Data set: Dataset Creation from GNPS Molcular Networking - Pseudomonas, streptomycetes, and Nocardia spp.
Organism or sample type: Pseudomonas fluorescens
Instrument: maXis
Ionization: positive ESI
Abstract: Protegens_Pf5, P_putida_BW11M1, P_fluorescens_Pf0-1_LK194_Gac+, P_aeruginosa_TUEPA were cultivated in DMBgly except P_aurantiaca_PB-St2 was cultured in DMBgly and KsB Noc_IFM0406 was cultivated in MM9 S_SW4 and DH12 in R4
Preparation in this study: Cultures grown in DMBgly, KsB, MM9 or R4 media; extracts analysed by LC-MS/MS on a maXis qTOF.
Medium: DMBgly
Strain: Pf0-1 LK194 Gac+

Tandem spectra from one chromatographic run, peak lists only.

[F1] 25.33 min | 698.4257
m/z 256.2275:100 284.2226:81 86.0965:80 219.1343:33 640.3923:32 527.3085:30 244.0933:25 201.1238:19 257.2313:19 332.2184:18 357.1776:16 285.2260:14 399.2502:13 641.3958:12 698.4177:12 642.3844:12 416.2759:11 514.3244:10 528.3120:10 470.2610:9 626.3767:9 311.1722:8 655.3739:7 424.2562:6 624.3712:6 87.0999:6 667.3414:6 314.2080:5.

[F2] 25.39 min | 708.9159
m/z 256.2276:100 284.2225:64 86.0965:44 708.9157:30 244.0932:25 664.3646:25 257.2311:16 527.3083:16 640.3928:13 285.2260:12 665.3683:9 399.2494:9 357.1774:8 416.2761:8 219.1343:7 536.3062:6 641.3965:6 528.3120:5 201.1239:5 567.3096:4 332.2178:4 642.3861:3 509.7946:3 87.0999:3 421.2315:3 567.8099:3.

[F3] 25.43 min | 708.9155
m/z 256.2275:100 284.2224:64 86.0965:44 244.0933:25 664.3649:23 257.2310:20 708.9152:18 527.3080:16 640.3929:14 285.2263:13 399.2495:10 416.2760:9 357.1772:9 665.3668:9 536.3063:7 219.1341:6 641.3953:5 528.3112:5 201.1236:5 332.2181:4 421.2321:4 238.2171:3 567.3103:3 642.3863:3.

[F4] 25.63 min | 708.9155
m/z 256.2273:100 284.2223:66 86.0964:47 664.3645:25 244.0931:24 257.2308:18 527.3080:17 708.9147:16 640.3922:14 285.2258:13 399.2493:11 416.2761:9 665.3668:9 357.1772:8 219.1343:7 536.3059:7 641.3958:5 528.3109:5 201.1243:5 332.2178:4 567.3098:4 642.3870:3.

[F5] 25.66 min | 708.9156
m/z 256.2275:100 284.2224:65 86.0965:46 244.0932:24 708.9153:24 664.3647:23 257.2309:18 527.3082:16 285.2257:13 640.3926:13 399.2495:10 665.3676:9 416.2763:8 357.1774:7 536.3060:7 219.1348:7 641.3950:5 528.3112:5 201.1238:4 567.3098:4 332.2189:3 642.3867:3.

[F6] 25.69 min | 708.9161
m/z 256.2274:100 284.2225:66 86.0965:43 708.9147:26 664.3651:24 244.0932:23 257.2308:18 527.3085:16 640.3926:13 285.2260:13 399.2494:10 357.1770:8 416.2762:8 665.3676:8 536.3061:8 219.1343:7 641.3953:6 528.3114:5 567.3096:4 201.1238:4 332.2190:4 238.2169:3 642.3864:3.

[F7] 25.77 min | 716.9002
m/z 716.9036:100 256.2276:12 517.7828:7 86.0964:7 284.2223:7 575.2959:6 660.3620:5 518.2839:4 660.8642:4 282.2431:3 575.7976:3 244.0928:3 708.3950:2 310.2385:2 661.3642:2 708.8978:2 257.2311:2 707.8996:2 527.3082:2 664.3636:2 714.9151:1 453.7536:1 680.3367:1 576.2979:1 510.7754:1 285.2260:1 518.7845:1 509.2711:1.

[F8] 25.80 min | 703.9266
m/z 86.0964:100 282.2430:99 310.2380:80 256.2275:55 652.3919:44 219.1343:40 284.2224:35 244.0930:33 553.3237:28 201.1237:25 332.2185:20 283.2465:20 343.1613:19 653.3953:16 642.3831:16 311.2417:16 425.2646:13 514.3236:12 311.1714:11 664.3640:11 456.2464:11 442.2916:10 527.3085:10 554.3262:9 653.3260:9 640.3920:8 257.2307:7 445.3026:6.

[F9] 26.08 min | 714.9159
m/z 282.2431:100 310.2379:72 86.0965:45 244.0932:23 650.3488:22 283.2466:21 714.9136:17 311.2414:16 553.3242:15 666.4073:11 425.2649:11 442.2914:8 357.1769:8 651.3511:8 522.2900:7 205.1187:7 667.4121:6 256.2270:5 264.2328:5 554.3267:5 201.1237:5 447.2464:4 318.2035:4 560.3003:4 292.2278:4 284.2218:3 426.2684:3.

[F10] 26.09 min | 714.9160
m/z 282.2431:100 310.2382:68 86.0964:51 650.3495:23 244.0934:23 283.2465:19 714.9156:19 311.2415:16 553.3239:15 666.4079:11 425.2649:11 357.1779:9 442.2917:9 651.3517:8 522.2906:7 264.2327:6 205.1190:6 201.1239:5 554.3276:5 256.2279:5 667.4114:5 318.2028:4 560.3001:4 72.0809:3 447.2464:3 502.7866:3.

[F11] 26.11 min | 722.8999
m/z 722.9039:100 282.2430:17 310.2383:11 510.7751:10 86.0967:10 375.2508:9 568.2872:7 511.2757:5 673.3698:5 568.7904:5 283.2466:4 244.0931:4 256.2273:3 673.8713:3 311.2417:3 714.3941:3 446.7448:2 447.2476:2 284.2214:2 666.3224:2 553.3220:2 425.2651:2 666.4071:2 713.8987:2 511.7762:2 502.2662:1 264.2330:1 357.1780:1.

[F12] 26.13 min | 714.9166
m/z 282.2432:100 310.2383:68 86.0965:45 650.3492:24 244.0932:21 283.2469:19 714.9155:18 553.3246:15 311.2415:14 666.4079:12 425.2650:11 357.1769:9 651.3528:8 442.2920:8 522.2905:7 264.2325:7 205.1188:7 667.4117:6 554.3276:5 256.2277:5 318.2028:4 447.2471:4 284.2226:4 201.1237:4 560.3016:3 72.0808:3 575.3004:3.

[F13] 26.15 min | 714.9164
m/z 282.2430:100 310.2378:65 86.0965:52 244.0931:26 650.3494:22 283.2464:20 553.3241:15 714.9158:14 311.2415:13 425.2648:12 666.4072:12 256.2274:11 284.2222:11 357.1772:10 442.2916:9 651.3517:8 522.2906:8 205.1182:7 264.2324:6 667.4105:5 201.1236:5 640.3920:5 243.1346:5 554.3259:5 311.1717:4 229.1189:4 312.1554:4 470.2611:3.

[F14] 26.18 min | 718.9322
m/z 256.2278:100 86.0966:97 284.2225:84 282.2432:50 243.1344:41 640.3931:38 244.0932:34 310.2383:33 527.3085:31 357.1768:18 374.2291:17 257.2312:16 283.2469:16 641.3954:14 285.2262:14 399.2499:13 716.9057:13 510.7758:11 717.4052:10 470.2626:10 416.2748:10 311.1715:9 311.2420:9 568.2880:8 650.3491:8 528.3123:8 424.2561:8 261.1452:8.

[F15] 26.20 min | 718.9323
m/z 256.2275:100 284.2225:74 86.0965:72 243.1346:41 640.3923:37 282.2431:31 527.3088:29 244.0931:26 310.2380:18 374.2289:18 357.1773:17 257.2310:16 285.2257:16 399.2496:15 641.3953:14 716.9050:11 416.2766:10 717.4055:10 528.3113:9 684.3929:8 261.1453:8 283.2473:8 470.2614:8 424.2559:8 311.1712:7 425.2631:6 667.3416:6 312.1556:6.

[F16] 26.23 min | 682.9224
m/z 268.2276:100 86.0965:87 244.0935:53 240.2326:51 205.1189:42 511.3137:37 624.3981:36 357.1771:23 201.1239:20 318.2031:19 383.2552:17 269.2311:16 400.2810:16 311.1722:15 625.4011:12 512.3157:12 470.2616:11 500.3088:11 424.2563:10 241.2358:10 628.3695:9 242.1512:7 245.0966:6 667.3414:6 227.1756:5 312.1565:5 72.0807:5 355.2351:5.

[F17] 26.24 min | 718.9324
m/z 256.2277:100 284.2224:77 86.0965:70 243.1345:37 640.3930:35 527.3094:26 244.0936:25 716.9053:24 282.2432:22 257.2310:19 717.4058:16 374.2291:16 285.2259:15 357.1779:15 399.2498:14 641.3942:13 310.2384:12 416.2763:11 470.2620:8 424.2562:8 528.3122:8 684.3928:7 283.2462:7 244.1376:7 311.1720:7 667.3426:6 556.3342:6 261.1452:6.

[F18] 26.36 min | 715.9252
m/z 284.2591:100 312.2540:59 86.0965:47 244.0934:25 664.3651:23 715.9238:20 285.2626:20 555.3401:14 654.4084:13 313.2576:13 371.2598:13 427.2814:9 665.3677:9 536.3067:8 343.1621:8 219.1347:7 444.3078:7 655.4122:6 332.2184:5 256.2278:4 560.3018:4 201.1239:4 556.3433:4 493.7856:4 560.8031:3 445.3091:3.

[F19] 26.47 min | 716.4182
m/z 284.2590:100 86.0965:92 256.2278:77 312.2539:68 284.2227:45 244.0933:43 716.4189:42 664.3649:30 285.2623:22 313.2575:17 555.3400:15 654.4083:15 536.3073:14 679.3645:14 257.2313:13 219.1346:12 527.3092:11 427.2819:11 665.3683:10 444.3082:10 640.3926:8 282.2434:8 201.1241:8 343.1620:8 357.1777:8 285.2264:8 332.2187:7 399.2494:7.

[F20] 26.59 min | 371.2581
m/z 203.0714:100 371.2594:34 202.0637:33 204.0748:10 205.0674:5.

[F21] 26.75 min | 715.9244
m/z 256.2276:100 284.2223:67 86.0965:61 664.3652:38 258.1089:33 715.9233:32 284.2589:30 312.2543:20 541.3239:20 240.0982:19 257.2310:17 654.4084:16 413.2654:15 665.3686:14 285.2258:13 353.1826:13 536.3071:11 244.0933:9 219.1345:8 650.3500:8 371.1925:7 655.4114:7 542.3279:7 371.2595:6 430.2921:6 201.1242:6 285.2624:6 325.1873:6.

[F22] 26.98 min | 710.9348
m/z 282.2431:100 86.0965:83 310.2380:83 666.4084:42 219.1344:38 553.3242:30 244.0933:23 201.1238:22 283.2467:19 357.1774:18 332.2185:18 311.2415:17 667.4114:16 642.3828:15 425.2648:13 514.3243:11 554.3284:11 311.1718:11 470.2619:10 442.2917:10 667.3423:8 424.2561:7 643.3864:5 87.0999:5 445.3026:5 264.2328:5 624.3732:5 242.1503:5.

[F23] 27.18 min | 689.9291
m/z 549.4884:100 86.0964:86 268.2275:66 244.0932:43 550.4918:43 624.3972:38 240.2326:36 511.3133:31 219.1344:30 201.1237:19 357.1771:16 625.4009:14 332.2185:14 400.2810:13 269.2309:12 642.3828:11 311.1719:11 383.2547:10 512.3167:9 514.3240:9 470.2611:9 551.4957:8 424.2556:7 241.2362:6 667.3414:5 242.1501:5 245.0964:5 87.0999:5.

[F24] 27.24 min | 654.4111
m/z 256.2275:100 86.0965:80 284.2225:79 245.1864:63 640.3924:33 355.2824:33 527.3086:27 244.0933:25 357.1776:22 257.2309:20 470.2612:14 311.1722:14 285.2258:13 399.2493:12 227.1762:11 641.3953:11 416.2760:10 555.3513:10 199.1807:10 442.2663:9 246.1898:8 424.2560:8 528.3098:8 399.2967:6 242.1501:5 355.2342:5 640.4399:5 286.2133:5.

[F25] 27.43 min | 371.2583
m/z 203.0715:100 371.2597:35 202.0639:26 204.0751:10 205.0680:5.

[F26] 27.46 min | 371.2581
m/z 203.0714:100 371.2594:36 202.0637:27 204.0749:9 205.0675:4.

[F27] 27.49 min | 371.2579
m/z 203.0714:100 371.2595:38 202.0637:28 204.0747:9 205.0678:4.

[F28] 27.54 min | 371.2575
m/z 203.0714:100 371.2594:38 202.0637:27 204.0747:9 205.0675:5.

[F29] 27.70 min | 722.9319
m/z 371.2593:100 372.2628:38 284.2589:26 312.2538:18 373.2592:14 86.0965:13 664.3650:7 244.0934:6 285.2623:5 555.3400:4 203.0716:4 668.4244:4 313.2572:4 374.2603:3.

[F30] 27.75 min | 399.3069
m/z 399.3088:100 396.4568:15 397.4602:7 214.2536:2.

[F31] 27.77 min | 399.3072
m/z 399.3084:100 396.4566:12 397.4606:6 214.2531:1.

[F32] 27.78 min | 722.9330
m/z 371.2594:100 372.2628:38 284.2587:38 312.2536:27 86.0964:19 373.2596:14 244.0932:11 664.3654:10 285.2624:8 555.3397:6 313.2571:6 668.4244:5 427.2812:4 357.1775:4 203.0714:4 536.3058:3 444.3075:3 665.3673:3 219.1343:3.

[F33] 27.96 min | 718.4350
m/z 282.2431:100 310.2383:86 86.0964:81 371.2598:43 219.1344:38 666.4081:34 553.3248:28 244.0933:26 284.2589:24 332.2184:22 201.1238:22 357.1773:21 283.2466:20 311.2415:19 312.2539:15 425.2651:14 667.4120:13 514.3228:11 470.2612:11 326.1720:11 657.3837:10 442.2927:9 445.3026:7 372.2633:7 439.2560:7 554.3264:7 314.2078:6 431.1139:5.

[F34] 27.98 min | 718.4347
m/z 282.2433:100 310.2379:90 86.0965:84 219.1344:36 666.4080:33 371.2590:28 332.2184:25 553.3248:23 244.0936:23 201.1238:20 357.1771:18 284.2586:18 283.2467:18 311.2416:17 425.2652:14 667.4120:14 514.3239:14 312.2538:14 326.1719:12 470.2612:12 442.2911:11 657.3837:8 445.3034:8 554.3267:8 314.2073:6 439.2545:6 682.3417:5 372.2632:5.

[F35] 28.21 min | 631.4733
m/z 327.2328:100 328.2360:59 329.2312:15 159.0451:11.

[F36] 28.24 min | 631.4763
m/z 327.2331:100 328.2362:48 329.2311:12 159.0452:9.

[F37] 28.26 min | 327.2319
m/z 327.2333:100 159.0455:27 158.0376:6 160.0480:2 161.0415:2 240.1526:1.

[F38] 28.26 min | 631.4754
m/z 327.2330:100 328.2363:42 329.2312:11 159.0452:8.

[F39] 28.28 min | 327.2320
m/z 327.2332:100 159.0451:27 158.0375:6 160.0484:2 240.1515:1 161.0408:1.

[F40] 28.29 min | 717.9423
m/z 282.2431:100 310.2379:87 86.0965:84 219.1344:41 680.4238:38 258.1090:36 567.3396:30 201.1235:25 332.2185:25 311.2413:18 283.2464:18 439.2805:18 240.0983:15 410.4726:14 681.4272:14 514.3240:14 371.1926:13 642.3820:13 568.3428:11 311.1718:11 353.1824:11 411.4763:10 424.2557:9 466.2661:9 456.3070:8 242.1505:8 314.2079:7 484.2774:7.

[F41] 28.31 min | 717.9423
m/z 282.2430:100 86.0965:93 310.2381:85 219.1344:45 680.4240:42 258.1090:35 567.3396:32 332.2185:27 201.1237:25 439.2803:20 283.2467:19 311.2413:19 681.4268:17 240.0985:14 642.3831:14 514.3248:13 371.1929:12 568.3428:11 353.1825:10 311.1718:10 466.2667:9 456.3070:9 424.2558:8 410.4730:7 484.2774:7 314.2079:7 242.1502:7 445.3029:6.

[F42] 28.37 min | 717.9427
m/z 86.0965:100 282.2430:99 310.2381:87 219.1343:48 680.4238:39 258.1088:37 567.3391:31 332.2184:29 201.1237:27 283.2468:20 284.2586:18 439.2803:18 311.2417:18 312.2531:15 681.4266:15 514.3237:14 642.3830:13 240.0986:13 371.1927:12 568.3433:11 353.1823:11 311.1715:10 415.2857:10 424.2561:9 314.2078:8 466.2669:8 484.2771:8 445.3017:7.

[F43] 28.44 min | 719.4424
m/z 86.0965:100 284.2588:89 312.2535:77 219.1343:47 668.4239:32 244.0931:29 332.2184:28 310.2744:27 201.1237:26 555.3401:25 338.2695:23 357.1771:21 285.2624:18 282.2434:17 313.2573:17 514.3246:16 310.2376:15 427.2820:12 470.2610:12 669.4267:12 445.3042:12 694.4387:10 444.3076:10 326.1721:10 556.3431:9 657.3824:9 581.3549:7 642.3823:7.

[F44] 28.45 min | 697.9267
m/z 86.0965:100 296.2589:90 244.0935:61 256.2276:52 268.2641:43 393.2250:42 284.2225:39 205.1184:32 539.3453:31 357.1774:27 201.1236:27 652.4291:24 318.2030:21 297.2620:20 219.1343:17 428.3129:14 327.2335:14 311.1727:14 470.2617:13 628.3666:13 392.3140:12 640.3931:12 527.3079:11 411.2857:11 332.2175:11 424.2576:10 394.2297:10 371.2591:10.

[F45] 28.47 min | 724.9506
m/z 310.2745:100 86.0964:84 338.2694:82 219.1344:36 694.4390:31 581.3555:27 244.0932:26 311.2780:24 332.2184:21 201.1236:21 339.2725:20 357.1774:19 284.2589:18 514.3241:12 642.3837:12 695.4438:12 312.2534:12 470.2615:11 453.2968:11 311.1712:10 470.3229:9 582.3584:7 424.2561:7 667.3401:6 445.3038:6 314.2072:6 242.1500:5 355.2356:5.

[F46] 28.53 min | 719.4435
m/z 86.0965:100 284.2589:85 312.2537:72 219.1343:43 310.2747:30 668.4235:28 244.0931:27 338.2694:27 201.1239:27 332.2182:26 357.1775:21 555.3397:19 285.2624:16 514.3250:15 312.2898:15 313.2574:13 470.2616:12 340.2853:12 427.2825:12 669.4258:11 445.3031:10 694.4385:9 444.3078:9 326.1721:8 556.3434:8 581.3558:8 282.2434:8 310.2373:8.

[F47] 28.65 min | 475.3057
m/z 475.3073:100 307.1196:2 473.3454:1 215.1251:1 187.0371:1 241.1421:1 473.3273:1 307.1002:1 89.0596:1 379.1897:1 226.2150:1 211.0887:1.

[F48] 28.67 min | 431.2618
m/z 213.0923:100 263.0750:93 431.2628:33 185.0604:23 262.0672:18 264.0777:15 214.0957:12 265.0713:7 143.0143:7 322.3108:7 81.0306:5 215.0874:5 235.0435:5 429.3190:3 202.0647:3.

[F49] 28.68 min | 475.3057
m/z 475.3071:100 307.1186:2 147.0804:2 473.3459:1 473.3257:1 215.1260:1 241.1414:1 226.2168:1 133.0862:1 89.0588:1 365.2274:1 268.2974:1.

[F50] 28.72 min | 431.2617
m/z 213.0924:100 263.0751:85 431.2631:35 185.0611:24 262.0677:15 214.0955:13 264.0778:10 265.0710:9 143.0139:8 235.0438:6 215.0886:5 81.0313:4 128.0267:4 186.0658:3 375.3359:3.

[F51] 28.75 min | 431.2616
m/z 213.0924:100 263.0749:84 431.2632:34 185.0611:25 262.0672:16 214.0958:11 264.0779:10 143.0142:9 265.0710:7 235.0438:5 215.0885:4 202.0637:4 128.0267:4 81.0308:4 375.3357:3.
